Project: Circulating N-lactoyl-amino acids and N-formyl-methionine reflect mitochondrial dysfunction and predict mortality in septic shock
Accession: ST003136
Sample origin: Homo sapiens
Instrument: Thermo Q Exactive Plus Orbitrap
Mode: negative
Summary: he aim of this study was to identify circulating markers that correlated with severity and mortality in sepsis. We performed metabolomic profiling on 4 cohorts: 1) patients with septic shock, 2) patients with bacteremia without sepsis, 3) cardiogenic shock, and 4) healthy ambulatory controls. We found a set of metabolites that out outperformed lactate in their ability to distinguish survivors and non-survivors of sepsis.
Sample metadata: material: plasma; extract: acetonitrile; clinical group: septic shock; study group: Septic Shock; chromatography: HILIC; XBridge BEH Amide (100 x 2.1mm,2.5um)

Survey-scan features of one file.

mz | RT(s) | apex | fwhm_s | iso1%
165.005 | 263 | 1.7e5 | 8 | -
254.080 | 263 | 1.7e5 | 5 | -
613.360 | 263 | 1.3e5 | 6 | 55
922.900 | 263 | 1.2e5 | 4 | -
288.986 | 263 | 7.6e4 | 6 | -
112.999 | 263 | 6.1e4 | 50 | -
181.123 | 263 | 5.1e4 | 8 | -
270.975 | 263 | 4.5e4 | 6 | -
157.062 | 263 | 3.9e4 | 10 | -
130.041 | 263 | 3.2e4 | 5 | -
225.113 | 264 | 6.8e5 | 6 | 12
216.088 | 264 | 2.4e5 | 9 | -
172.958 | 264 | 1.4e5 | 23 | -
208.935 | 264 | 1.0e5 | 6 | -
415.197 | 264 | 8.8e4 | 5 | -
77.016 | 264 | 8.7e4 | 8 | -
237.113 | 264 | 7.8e4 | 5 | -
127.040 | 264 | 5.7e4 | 20 | -
244.094 | 264 | 5.0e4 | 7 | -
235.072 | 264 | 4.9e4 | 8 | -
318.997 | 264 | 4.9e4 | 5 | -
223.009 | 264 | 4.3e4 | 5 | -
114.056 | 264 | 3.3e4 | 23 | -
261.028 | 265 | 5.6e4 | 13 | -
267.124 | 266 | 2.6e5 | 10 | 23
212.090 | 266 | 2.0e5 | 6 | -
130.092 | 266 | 2.0e5 | 7 | -
132.091 | 266 | 1.3e5 | 7 | -
130.094 | 266 | 7.3e4 | 6 | -
170.080 | 266 | 6.2e4 | 7 | -
115.021 | 266 | 3.7e4 | 10 | -
130.082 | 268 | 2.2e5 | 8 | -
146.082 | 268 | 1.9e5 | 6 | -
219.077 | 268 | 1.8e5 | 10 | -
249.113 | 268 | 1.4e5 | 8 | -
172.061 | 268 | 1.1e5 | 6 | -
205.123 | 268 | 4.1e4 | 11 | -
797.829 | 269 | 6.1e5 | 10 | 19
833.806 | 269 | 2.4e5 | 8 | 21
859.832 | 269 | 2.2e5 | 12 | 30
879.831 | 269 | 9.8e4 | 8 | -
300.084 | 269 | 5.3e4 | 6 | -
234.976 | 269 | 4.4e4 | 39 | -
939.853 | 269 | 3.7e4 | 7 | -
115.003 | 269 | 3.4e4 | 12 | -
881.810 | 269 | 3.3e4 | 5 | -
936.916 | 270 | 7.6e5 | 5 | 28
98.025 | 270 | 4.3e5 | 18 | -
381.152 | 270 | 4.0e5 | 5 | 13
152.996 | 270 | 1.1e5 | 5 | -
335.650 | 270 | 6.8e4 | 6 | -
122.025 | 270 | 5.7e4 | 13 | -
963.814 | 270 | 4.9e4 | 5 | -
583.256 | 270 | 4.6e4 | 8 | -
187.038 | 271 | 9.1e5 | 6 | 5
260.023 | 271 | 5.6e5 | 8 | -
82.954 | 271 | 4.4e5 | 10 | -
283.078 | 271 | 3.2e5 | 6 | -
116.929 | 271 | 3.0e5 | 8 | -
215.129 | 271 | 2.8e5 | 8 | -
211.082 | 271 | 2.7e5 | 6 | -
124.002 | 271 | 2.5e5 | 36 | -
181.009 | 271 | 2.2e5 | 11 | -
84.951 | 271 | 1.7e5 | 7 | -
282.005 | 271 | 1.5e5 | 8 | -
93.046 | 271 | 1.2e5 | 5 | -
249.079 | 271 | 1.2e5 | 6 | -
257.139 | 271 | 1.2e5 | 8 | -
246.981 | 271 | 1.1e5 | 8 | -
194.067 | 271 | 6.3e4 | 5 | -
304.044 | 271 | 6.3e4 | 5 | -
204.971 | 271 | 5.7e4 | 8 | -
280.104 | 271 | 5.4e4 | 8 | -
309.100 | 271 | 4.4e4 | 8 | -
252.089 | 271 | 3.8e4 | 5 | -
328.984 | 271 | 3.8e4 | 5 | -
117.929 | 271 | 3.3e4 | 6 | -
300.112 | 273 | 9.0e5 | 5 | 10
924.898 | 273 | 7.5e5 | 5 | 27
74.025 | 273 | 6.9e5 | 7 | -
137.036 | 273 | 5.3e5 | 7 | -
311.116 | 273 | 3.4e5 | 5 | -
220.083 | 273 | 1.5e5 | 11 | -
270.039 | 273 | 1.3e5 | 6 | -
337.125 | 273 | 1.2e5 | 4 | -
467.156 | 273 | 1.2e5 | 11 | 57
259.155 | 273 | 1.1e5 | 6 | -
223.020 | 273 | 1.1e5 | 10 | -
138.017 | 273 | 9.5e4 | 5 | -
176.056 | 273 | 8.5e4 | 4 | -
232.026 | 273 | 7.2e4 | 7 | -
194.906 | 273 | 4.9e4 | 7 | -
115.015 | 273 | 4.8e4 | 30 | -
118.969 | 273 | 4.8e4 | 8 | -
126.056 | 273 | 4.1e4 | 34 | -
305.023 | 273 | 3.9e4 | 6 | -
227.005 | 273 | 3.3e4 | 21 | -
138.020 | 273 | 3.2e4 | 19 | -
142.051 | 274 | 8.8e5 | 7 | -
239.093 | 274 | 5.2e5 | 5 | -
